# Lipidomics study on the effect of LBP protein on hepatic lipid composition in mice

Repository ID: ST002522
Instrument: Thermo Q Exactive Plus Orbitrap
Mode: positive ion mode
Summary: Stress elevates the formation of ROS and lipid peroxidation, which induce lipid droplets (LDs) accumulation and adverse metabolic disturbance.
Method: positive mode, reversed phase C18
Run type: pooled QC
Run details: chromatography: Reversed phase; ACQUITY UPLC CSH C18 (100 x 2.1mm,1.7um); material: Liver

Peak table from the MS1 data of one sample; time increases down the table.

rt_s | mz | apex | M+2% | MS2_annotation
59 | 533.3245 | 2.7e7 | 5 |
64 | 218.2111 | 2.0e7 | - | C12H28NO2+
68 | 246.2422 | 5.4e7 | 1 | C14H32NO2+
70 | 226.1461 | 3.1e7 | - |
72 | 453.1662 | 3.0e8 | 6 |
72 | 867.3692 | 2.7e7 | 22 |
73 | 415.2103 | 1.3e8 | 4 |
73 | 225.1381 | 7.0e7 | - | C15H17N2+
73 | 432.2369 | 5.8e7 | 5 |
73 | 362.3253 | 3.2e7 | 3 |
75 | 318.2992 | 1.4e8 | 2 |
75 | 460.2680 | 7.9e7 | 5 | C26H38NO6+
76 | 274.2732 | 5.1e8 | 2 |
87 | 346.3305 | 5.7e7 | 3 |
88 | 302.3044 | 1.9e8 | 2 |
88 | 606.2945 | 9.0e7 | 11 |
88 | 518.3231 | 3.5e7 | 6 | LPC 18:3, C26H48NO7P [M+H]+
88 | 590.3205 | 2.8e7 | 7 |
91 | 568.3381 | 8.3e8 | 7 |
91 | 1135.6699 | 1.8e7 | 30 | C60H101N2O14P2+
93 | 1111.6701 | 2.1e7 | 22 |
95 | 544.3384 | 5.4e8 | 6 | C28H50NO7P [M+H]+
95 | 526.2914 | 2.8e8 | 6 | LPE 22:6, C27H44NO7P [M+H]+
96 | 1087.6704 | 2.7e7 | 27 |
97 | 494.3230 | 5.2e7 | 5 |
98 | 1063.6706 | 2.7e7 | 22 |
101 | 520.3387 | 8.3e8 | 6 | C26H51NO7P+
101 | 502.2916 | 1.6e8 | 5 |
101 | 1039.6706 | 2.4e7 | 19 |
105 | 478.2918 | 7.3e7 | 4 |
107 | 546.3543 | 4.8e7 | 6 |
111 | 374.3618 | 3.6e7 | 3 | C22H48NO3+
112 | 330.3356 | 9.9e7 | 2 |
119 | 991.6707 | 1.7e8 | 17 | C48H101N2O14P2+
120 | 496.3386 | 2.2e9 | 5 |
120 | 1017.6862 | 3.7e7 | - |
125 | 949.6228 | 2.9e7 | 17 |
125 | 1018.6897 | 2.0e7 | - |
126 | 522.3543 | 3.6e8 | 5 |
126 | 454.2917 | 3.1e8 | 4 | LPE 16:0, C21H44NO7P [M+H]+
126 | 426.3567 | 1.9e7 | - | C25H48NO4+
131 | 654.3312 | 1.8e7 | 11 |
133 | 480.3075 | 1.8e8 | 4 |
133 | 518.3208 | 2.8e7 | - | LPC 16:0, C24H50NO7P [M+Na]+
139 | 510.3542 | 6.2e7 | 5 |
153 | 402.3932 | 2.0e7 | 4 | C24H52NO3+
156 | 358.3669 | 7.8e7 | 3 |
164 | 524.3700 | 1.6e9 | 5 | LPC 18:0, C26H54NO7P [M+H]+
167 | 269.2256 | 3.1e7 | 3 |
168 | 546.3517 | 3.3e8 | 6 |
168 | 1047.7334 | 6.1e7 | 21 |
168 | 562.3254 | 6.0e7 | 9 |
169 | 1005.6865 | 1.7e7 | 18 |
170 | 550.3854 | 1.9e7 | 6 | LPC 20:1, C28H56NO7P [M+H]+
174 | 963.6390 | 5.2e7 | 18 |
175 | 482.3231 | 6.0e8 | 4 |
183 | 691.5287 | 2.4e7 | - |
183 | 717.5443 | 2.3e7 | - |
197 | 538.3858 | 8.2e7 | 5 |
198 | 466.3285 | 4.1e7 | 4 | C23H48NO6P [M+H]+
198 | 560.3674 | 3.7e7 | 6 |
204 | 518.3209 | 4.2e7 | - | LPC 16:0, C24H50NO7P [M+Na]+
264 | 747.5907 | 3.9e7 | 11 |
294 | 638.3357 | 5.4e7 | 8 |
294 | 621.3089 | 4.4e7 | 8 | C33H51O7P2+
294 | 708.4136 | 4.3e7 | 10 |
296 | 722.4289 | 1.1e8 | 11 |
296 | 666.3671 | 9.0e7 | 7 |
347 | 338.3406 | 4.9e7 | 3 |
347 | 675.6750 | 1.9e7 | 11 |
349 | 860.5412 | 2.4e7 | 18 | C48H78NO10P [M+H]+
357 | 934.6377 | 2.5e7 | 21 |
357 | 939.5931 | 1.8e7 | 20 |
358 | 836.5412 | 6.0e7 | 18 |
360 | 484.4713 | 3.0e7 | 6 | C30H62NO3+
404 | 670.4667 | 5.1e7 | 11 | C40H64NO7+
404 | 698.4979 | 3.8e7 | 12 |
404 | 754.5600 | 2.1e7 | 13 |
404 | 740.5446 | 2.1e7 | 15 |
417 | 878.5667 | 3.7e7 | 19 |
418 | 754.5360 | 3.9e7 | 12 |
427 | 772.5477 | 3.7e7 | 12 |
428 | 778.5363 | 9.4e7 | - | C44H76NO8P [M+H]+
429 | 788.5415 | 3.1e7 | - | PG 36:4, C42H75O10P [M+NH4]+
432 | 780.5515 | 2.3e8 | 13 |
435 | 854.5670 | 1.9e8 | 17 | C50H81NO8P+
435 | 836.5202 | 2.0e7 | 16 |
436 | 804.5516 | 2.9e8 | 16 | C46H78NO8P [M+H]+
439 | 701.5583 | 2.9e7 | 10 | C39H77N2O6P [M+H]+
441 | 512.5027 | 2.2e8 | 7 | C32H66NO3+
447 | 754.5363 | 1.3e8 | 13 |
449 | 876.5571 | 7.8e7 | 17 |
449 | 599.5026 | 4.4e7 | 9 |
449 | 859.5309 | 2.2e7 | 12 |
450 | 830.5673 | 1.1e9 | 16 |
453 | 394.3458 | 1.1e8 | 5 |
454 | 762.5050 | 1.5e8 | 12 | PE 38:7, C43H72NO8P [M+H]+
454 | 774.5628 | 3.7e7 | 13 |
454 | 812.5191 | 3.5e7 | 17 |
455 | 780.5517 | 5.1e8 | 14 |
455 | 902.5731 | 2.4e7 | 17 | PI 38:5, C47H81O13P [M+NH4]+
458 | 730.5365 | 3.5e8 | 11 | C40H77NO8P+
458 | 804.5515 | 2.6e8 | - | C46H78NO8P [M+H]+
459 | 852.5522 | 2.1e7 | - |
463 | 792.5515 | 1.8e8 | 13 | C45H79NO8P+
465 | 689.5582 | 7.9e7 | 10 |
466 | 756.5520 | 9.7e8 | 12 |
468 | 856.5826 | 1.8e7 | 21 | PC 42:9, C50H82NO8P [M+H]+
469 | 806.5672 | 1.1e9 | 14 | PC 38:6, C46H80NO8P [M+H]+
469 | 788.5199 | 2.2e8 | 15 | PE 40:8, C45H74NO8P [M+H]+
469 | 1562.1113 | 2.2e7 | 56 |
469 | 1612.1275 | 1.9e7 | 58 |
470 | 1586.1118 | 2.1e7 | 53 |
471 | 780.5519 | 5.9e8 | - | C44H78NO8P [M+H]+
471 | 818.5672 | 3.1e7 | 18 | C47H80NO8P [M+H]+
472 | 832.5822 | 6.2e7 | 15 | PC 40:7, C48H82NO8P [M+H]+
473 | 738.5057 | 8.8e7 | 11 | PE 36:5, C41H72NO8P [M+H]+
476 | 762.5050 | 9.2e7 | 8 | PE 38:7, C43H72NO8P [M+H]+
476 | 764.5433 | 5.6e7 | 12 |
476 | 575.5018 | 3.8e7 | 9 |
477 | 698.4982 | 4.3e7 | 12 | C42H68NO7+
480 | 782.5676 | 2.0e9 | 13 |
480 | 1564.1277 | 6.5e7 | 50 |
481 | 750.5057 | 3.5e7 | 14 | PE 37:6, C42H72NO8P [M+H]+
483 | 768.5525 | 1.2e8 | 13 |
485 | 1210.8109 | 2.5e7 | 31 |
486 | 714.5060 | 4.9e7 | 10 | PE 34:3, C39H72NO8P [M+H]+
486 | 832.5828 | 4.6e7 | 22 | C48H82NO8P [M+H]+
488 | 764.5202 | 1.2e8 | 13 | PE 38:6, C43H74NO8P [M+H]+
490 | 738.5058 | 8.6e7 | 12 | PE 36:5, C41H72NO8P [M+H]+
490 | 794.5672 | 5.6e7 | 15 | C45H80NO8P [M+H]+
492 | 756.5521 | 1.4e9 | 12 |
492 | 1512.0970 | 3.4e7 | 53 |
493 | 744.5526 | 3.1e8 | 12 | C41H78NO8P [M+H]+
494 | 1562.1120 | 3.3e7 | 57 |
497 | 806.5675 | 4.9e9 | 14 | C46H81NO8P+
497 | 201.6386 | 5.3e7 | - |
497 | 201.8892 | 2.8e7 | - |
497 | 201.8953 | 1.7e7 | - |
498 | 1612.1273 | 3.0e8 | 55 |
499 | 806.6569 | 3.3e7 | 13 |
499 | 201.6446 | 3.4e7 | - |
500 | 810.5795 | 2.5e7 | - |
501 | 740.5213 | 4.6e7 | 13 | PE 36:4, C41H74NO8P [M+H]+
502 | 703.5734 | 5.8e8 | 10 |
502 | 1509.1331 | 2.9e7 | 42 |
502 | 896.5632 | 2.2e7 | 19 |
502 | 806.6374 | 1.8e7 | - |
504 | 1638.1433 | 1.2e8 | 57 |
504 | 1664.1597 | 3.9e7 | 58 |
505 | 832.5825 | 1.5e9 | 16 | C48H82NO8P [M+H]+
506 | 706.5370 | 6.5e7 | 10 | PC 30:0, C38H76NO8P [M+H]+
507 | 770.5677 | 2.5e7 | - | C43H81NO8P+
507 | 854.5643 | 2.2e7 | 17 | C48H82NO8P [M+Na]+
508 | 828.5492 | 4.6e7 | 15 | C46H80NO8P [M+Na]+
511 | 792.5519 | 1.0e8 | 17 |
512 | 536.1642 | 6.0e7 | 28 |
512 | 714.5060 | 2.0e7 | 12 | PE 34:3, C39H72NO8P [M+H]+
512 | 1538.1128 | 1.7e7 | 41 |
513 | 732.5523 | 5.6e8 | 11 |
513 | 858.5985 | 3.7e7 | 18 | C50H84NO8P [M+H]+
513 | 654.5087 | 1.7e7 | - |
514 | 1514.1126 | 3.5e7 | 43 |
514 | 1588.1278 | 2.0e7 | - |
516 | 782.5674 | 4.1e9 | 13 |
516 | 1564.1272 | 2.7e8 | 49 |
519 | 1546.0810 | 9.7e7 | 51 |
519 | 904.5885 | 7.3e7 | 16 |
519 | 627.5341 | 3.6e7 | 11 |
519 | 887.5623 | 2.0e7 | 13 |
521 | 764.5210 | 1.5e9 | 13 | PE 38:6, C43H74NO8P [M+H]+
521 | 1528.0342 | 1.3e8 | 50 |
521 | 623.5028 | 2.0e7 | 16 | C41H68O5 [M+H-H2O]+
523 | 1590.1433 | 4.5e7 | 56 |
524 | 808.5828 | 1.2e9 | 15 |
524 | 1572.0962 | 3.5e7 | 58 |
524 | 820.5829 | 3.0e7 | 17 | C47H82NO8P [M+H]+
524 | 1616.1584 | 2.2e7 | 56 |
525 | 790.5358 | 6.7e8 | 14 | PE 40:7, C45H76NO8P [M+H]+
525 | 1554.0496 | 3.8e7 | 49 |
525 | 1580.0654 | 2.3e7 | - |
525 | 834.5976 | 2.2e7 | - | C48H85NO8P+
525 | 577.5178 | 2.1e7 | - | C37H69O4+
525 | 766.5591 | 1.9e7 | - |
525 | 540.5338 | 1.9e7 | - | C34H70NO3+
526 | 1540.1294 | 4.3e7 | - |
526 | 1567.1457 | 3.6e7 | - |
527 | 1549.0998 | 4.8e7 | 20 |
527 | 1522.0802 | 3.1e7 | - |
529 | 758.5677 | 4.8e9 | 12 | C42H81NO8P+
529 | 1516.1277 | 3.8e8 | 47 |
534 | 820.5827 | 1.1e8 | 18 | C47H82NO8P [M+H]+
534 | 812.5416 | 1.7e7 | - |
535 | 784.5827 | 1.6e9 | 13 |
535 | 1542.1428 | 1.0e8 | 48 |
535 | 1568.1565 | 3.3e7 | 42 |
537 | 1498.0809 | 5.5e7 | 44 |
537 | 730.5397 | 5.3e7 | 21 |
537 | 1524.0966 | 4.0e7 | 40 |
538 | 740.5211 | 1.3e9 | 12 | PE 36:4, C41H74NO8P [M+H]+
538 | 1480.0342 | 1.2e8 | 46 |
538 | 599.5027 | 2.4e7 | - |
539 | 1194.8159 | 1.1e8 | 30 |
539 | 792.5872 | 4.1e7 | 14 | PC O-38:6, C46H82NO7P [M+H]+
541 | 720.5530 | 4.7e7 | 10 | C39H79NO8P+
541 | 1506.0495 | 4.3e7 | 44 |
541 | 717.5896 | 3.1e7 | 10 | C40H81N2O6P [M+H]+
543 | 796.5829 | 9.2e7 | 14 | C45H83NO8P+
544 | 766.5360 | 1.2e9 | 13 | PE 38:5, C43H76NO8P [M+H]+
544 | 1532.0651 | 6.9e7 | 48 |
544 | 818.6034 | 4.9e7 | 10 |
545 | 808.5825 | 5.0e8 | - |
546 | 1550.1100 | 2.2e7 | 54 |
547 | 656.5240 | 6.0e7 | - | DG 38:7, C41H66O5 [M+NH4]+
547 | 753.6118 | 4.1e7 | 11 |
547 | 787.5921 | 3.4e7 | - |
547 | 792.5487 | 3.0e7 | - |
547 | 1568.1570 | 2.3e7 | 39 |
548 | 766.5720 | 8.4e7 | - | C44H81NO7P+
549 | 746.5679 | 1.1e8 | 10 | C41H80NO8P [M+H]+
549 | 1500.0961 | 2.4e7 | 51 |
549 | 1482.0485 | 2.2e7 | - |
550 | 716.5209 | 1.3e9 | 10 | PE 34:2, C39H74NO8P [M+H]+
550 | 748.5260 | 1.9e8 | 12 |
550 | 1432.0342 | 9.5e7 | 40 |
550 | 606.5084 | 5.2e7 | 11 | DG 34:4, C37H64O5 [M+NH4]+
550 | 575.5019 | 3.1e7 | 8 |
550 | 1464.0374 | 2.2e7 | 47 |
551 | 792.5880 | 3.0e7 | - | PC O-38:6, C46H82NO7P [M+H]+
553 | 796.5827 | 4.9e8 | 14 | C45H83NO8P+
553 | 778.5366 | 1.3e8 | 15 | PE 39:6, C44H76NO8P [M+H]+
553 | 810.5978 | 1.3e8 | - | C46H84NO8P [M+H]+
553 | 812.6049 | 1.8e7 | - |
555 | 742.5367 | 7.1e8 | 11 | PE 36:3, C41H76NO8P [M+H]+
555 | 774.5416 | 6.1e7 | 15 | C45H77NO7P+
555 | 630.5086 | 4.4e7 | - | DG 36:6, C39H64O5 [M+NH4]+
555 | 822.5985 | 3.9e7 | 14 | C47H85NO8P+
555 | 1484.0648 | 2.9e7 | 44 |
555 | 1458.0497 | 2.0e7 | 45 |
557 | 706.5396 | 1.7e8 | 13 |
559 | 768.5879 | 3.1e8 | 14 | C44H83NO7P+
560 | 806.5672 | 5.8e7 | - | C46H81NO8P+
560 | 742.5716 | 2.6e7 | - |
560 | 750.5414 | 2.1e7 | 11 |
561 | 632.5240 | 2.7e8 | 9 | DG 36:5, C39H66O5 [M+NH4]+
561 | 656.5241 | 1.1e8 | 11 | DG 38:7, C41H66O5 [M+NH4]+
561 | 732.5550 | 6.1e7 | - |
561 | 754.5369 | 1.8e7 | - |
563 | 794.6035 | 3.0e8 | 10 | C46H84NO7P [M+H]+
564 | 772.5831 | 6.6e8 | 12 | C43H82NO8P [M+H]+
564 | 766.5367 | 2.7e8 | 15 | PE 38:5, C43H76NO8P [M+H]+
565 | 811.6025 | 7.0e7 | - |
567 | 834.5989 | 4.2e9 | 16 | C48H84NO8P [M+H]+
567 | 208.6528 | 2.8e7 | - |
568 | 1668.1908 | 1.4e8 | 64 |
568 | 208.6464 | 4.7e7 | - |
568 | 208.8971 | 2.4e7 | - |
570 | 860.6135 | 3.2e7 | 18 |
570 | 1558.1176 | 2.9e7 | 54 |
571 | 724.5263 | 3.1e8 | 10 |
571 | 632.5240 | 1.8e8 | 10 | DG 36:5, C39H66O5 [M+NH4]+
571 | 792.5518 | 4.7e7 | - |
572 | 744.5885 | 3.7e7 | 9 |
572 | 924.5934 | 2.0e7 | 17 |
573 | 682.5394 | 1.2e9 | 12 | DG 40:8, C43H68O5 [M+NH4]+
573 | 754.5364 | 1.6e8 | 15 | PE 37:4, C42H76NO8P [M+H]+
573 | 750.5416 | 1.1e8 | 15 |
573 | 337.2727 | 4.4e7 | - | C21H37O3+
573 | 768.5511 | 3.2e7 | 14 |
573 | 665.5132 | 3.1e7 | 11 |
573 | 687.4941 | 1.7e7 | - |
575 | 1568.1593 | 2.5e7 | 53 |
576 | 734.5679 | 2.4e9 | 11 |
576 | 1468.1278 | 7.8e7 | 44 |
577 | 731.6055 | 3.2e8 | 12 | C41H84N2O6P+
579 | 1494.1430 | 5.2e7 | 43 |
580 | 610.1836 | 8.3e7 | 40 |
583 | 760.5834 | 4.5e9 | 12 | C42H82NO8P [M+H]+
583 | 1520.1592 | 2.4e8 | 50 |
585 | 1570.1745 | 1.3e8 | 47 |
587 | 810.5985 | 3.2e9 | 15 | C46H84NO8P [M+H]+
587 | 1620.1899 | 1.4e8 | 53 |
587 | 202.6463 | 3.3e7 | - |
587 | 202.6524 | 2.2e7 | - |
587 | 202.8970 | 1.8e7 | - |
588 | 1602.1432 | 7.9e7 | 52 |
590 | 1584.0965 | 7.7e7 | 57 |
591 | 792.5518 | 1.2e9 | 14 | PE 40:6, C45H78NO8P [M+H]+
591 | 836.6136 | 1.1e8 | 15 |
592 | 538.5182 | 1.7e8 | 9 | Cer 34:1;O2, C34H67NO3 [M+H]+
592 | 520.5077 | 1.0e8 | 8 | Cer 34:1;O2, C34H67NO3 [M+H-H2O]+
592 | 900.5939 | 2.5e7 | 15 |
593 | 758.5684 | 3.8e7 | - | C42H81NO8P+
593 | 582.5080 | 2.6e7 | - |
594 | 658.5396 | 4.9e8 | 11 | DG 38:6, C41H68O5 [M+NH4]+
594 | 337.2727 | 2.2e7 | - |
594 | 782.5681 | 2.0e7 | - |
594 | 641.5132 | 1.8e7 | - | C41H68O5 [M+H]+
596 | 1596.1908 | 3.2e7 | 58 |
596 | 1578.1440 | 3.1e7 | 57 |
598 | 684.5551 | 5.9e7 | 10 |
599 | 786.5990 | 4.5e9 | 13 | C44H85NO8P+
599 | 1572.1904 | 2.2e8 | 47 |
600 | 680.4792 | 7.3e7 | 12 |
601 | 663.4529 | 1.5e8 | 12 |
603 | 848.6140 | 4.7e7 | 17 | C49H86NO8P [M+H]+
603 | 764.5728 | 3.9e7 | 12 |
603 | 708.5115 | 1.7e7 | - |
604 | 718.5371 | 1.8e8 | 10 | PE 34:1, C39H76NO8P [M+H]+
604 | 608.5242 | 8.0e7 | 7 |
604 | 808.5803 | 1.8e7 | - |
605 | 733.6205 | 1.8e7 | - | C41H85N2O6P [M+H]+
606 | 1554.1437 | 3.6e7 | 57 |
608 | 734.5691 | 2.0e7 | 15 |
609 | 768.5522 | 2.0e9 | 13 |
609 | 1536.0968 | 2.5e8 | 46 |
609 | 568.5649 | 3.4e7 | 9 |
609 | 627.5347 | 3.0e7 | 14 |
612 | 634.5398 | 1.4e9 | 10 |
612 | 617.5135 | 8.2e7 | 9 | C39H69O5+
612 | 794.5674 | 7.4e7 | 14 |
612 | 337.2727 | 5.5e7 | 3 |
612 | 599.5029 | 2.4e7 | 11 |
613 | 748.5841 | 3.8e7 | 11 | C41H82NO8P [M+H]+
613 | 639.4947 | 3.4e7 | 8 |
614 | 836.6139 | 3.1e8 | 16 |
614 | 745.6207 | 3.9e7 | 12 | SM 37:1;O2, C42H85N2O6P [M+H]+
616 | 812.6141 | 8.2e8 | 14 | C46H87NO8P+
617 | 794.6045 | 2.6e7 | - | PC O-38:5, C46H84NO7P [M+H]+
617 | 540.5339 | 2.3e7 | 7 |
618 | 774.5986 | 1.4e8 | 12 |
618 | 1512.0968 | 3.8e7 | 45 |
618 | 710.5708 | 3.4e7 | - | DG 42:8, C45H72O5 [M+NH4]+
620 | 744.5522 | 1.2e9 | 12 |
620 | 776.5571 | 1.0e8 | - | C45H79NO7P+
620 | 1488.0966 | 7.7e7 | 45 |
620 | 603.5340 | 2.3e7 | 8 | C39H71O4+
621 | 720.5891 | 1.2e8 | 11 | C40H83NO7P+
622 | 824.6140 | 1.7e8 | 15 | C47H86NO8P [M+H]+
622 | 752.5570 | 6.2e7 | - |
622 | 806.5676 | 5.5e7 | 19 |
624 | 746.6036 | 2.4e8 | 11 |
626 | 658.5397 | 1.0e9 | 23 |
626 | 663.4946 | 7.3e7 | 20 |
626 | 313.2727 | 3.8e7 | - | C19H37O3+
626 | 641.5138 | 3.2e7 | - |
629 | 667.5289 | 3.2e7 | 12 |
629 | 552.5336 | 1.7e7 | - | Cer 35:1;O2, C35H69NO3 [M+H]+
630 | 684.5547 | 1.2e9 | 13 |
630 | 796.6192 | 8.7e7 | 14 |
630 | 689.5097 | 8.1e7 | 13 |
630 | 782.5674 | 6.6e7 | - |
630 | 339.2883 | 4.6e7 | 3 | C21H39O3+
631 | 712.5865 | 3.3e7 | 12 |
631 | 778.5709 | 2.9e7 | - |
633 | 794.5672 | 2.7e8 | 14 | PE 40:5, C45H80NO8P [M+H]+
634 | 800.6138 | 2.5e8 | 14 | C45H86NO8P [M+H]+
635 | 622.5398 | 2.2e7 | 10 | DG 35:3, C38H68O5 [M+NH4]+
636 | 838.6293 | 2.3e8 | 15 |
636 | 770.5671 | 1.9e8 | 13 | PE 38:3, C43H80NO8P [M+H]+
636 | 862.6294 | 3.6e7 | - | C50H88NO8P [M+H]+
638 | 684.2018 | 2.5e8 | 50 |
638 | 575.4290 | 3.6e7 | 9 |
639 | 702.5422 | 2.5e7 | - |
639 | 710.5705 | 2.1e7 | - | DG 42:8, C45H72O5 [M+NH4]+
640 | 752.5572 | 2.8e8 | 12 |
641 | 782.5673 | 1.4e8 | - |
641 | 778.5727 | 4.6e7 | - |
641 | 772.6193 | 4.4e7 | 12 | PC O-36:2, C44H86NO7P [M+H]+
641 | 758.5680 | 3.8e7 | - | PC 34:2, C42H80NO8P [M+H]+
645 | 784.5784 | 2.2e7 | - |
646 | 762.5991 | 6.7e8 | 13 | C42H85NO8P+
647 | 686.5708 | 2.8e8 | 12 | DG 40:6, C43H72O5 [M+NH4]+
647 | 785.6516 | 1.6e8 | 13 | SM 40:2;O2, C45H89N2O6P [M+H]+
648 | 634.5398 | 2.8e8 | 11 |
648 | 639.4951 | 2.3e7 | 10 |
649 | 759.6361 | 3.3e8 | 13 | SM 38:1;O2, C43H87N2O6P [M+H]+
650 | 660.5553 | 4.7e8 | 12 | DG 38:5, C41H70O5 [M+NH4]+
650 | 643.5291 | 2.1e7 | 10 |
650 | 665.5107 | 2.1e7 | 11 |
651 | 339.2885 | 1.9e7 | - | C21H39O3+
652 | 788.6147 | 1.6e9 | 14 | C44H86NO8P [M+H]+
652 | 1576.2225 | 2.8e7 | 48 |
652 | 754.5739 | 2.0e7 | 12 |
654 | 728.5575 | 2.5e7 | 11 |
655 | 811.6664 | 5.3e8 | 15 | C47H92N2O6P+
655 | 796.5828 | 1.4e8 | 14 | PE 40:4, C45H82NO8P [M+H]+
655 | 838.6298 | 6.4e7 | 17 |
656 | 712.5864 | 2.5e7 | 21 | DG 42:7, C45H74O5 [M+NH4]+
657 | 770.5673 | 2.8e7 | 14 |
658 | 785.6519 | 8.2e7 | 15 | C45H89N2O6P [M+H]+
659 | 814.6297 | 1.4e8 | 14 | C46H88NO8P [M+H]+
662 | 615.4941 | 2.6e8 | 9 |
662 | 631.4689 | 2.1e7 | 15 |
662 | 1208.0002 | 1.8e7 | 39 |
663 | 610.5396 | 1.7e9 | 9 |
663 | 575.5017 | 1.0e8 | 8 |
663 | 313.2727 | 1.0e8 | 3 |
663 | 285.2205 | 4.6e7 | - | C20H29O+
663 | 593.5131 | 2.7e7 | 12 |
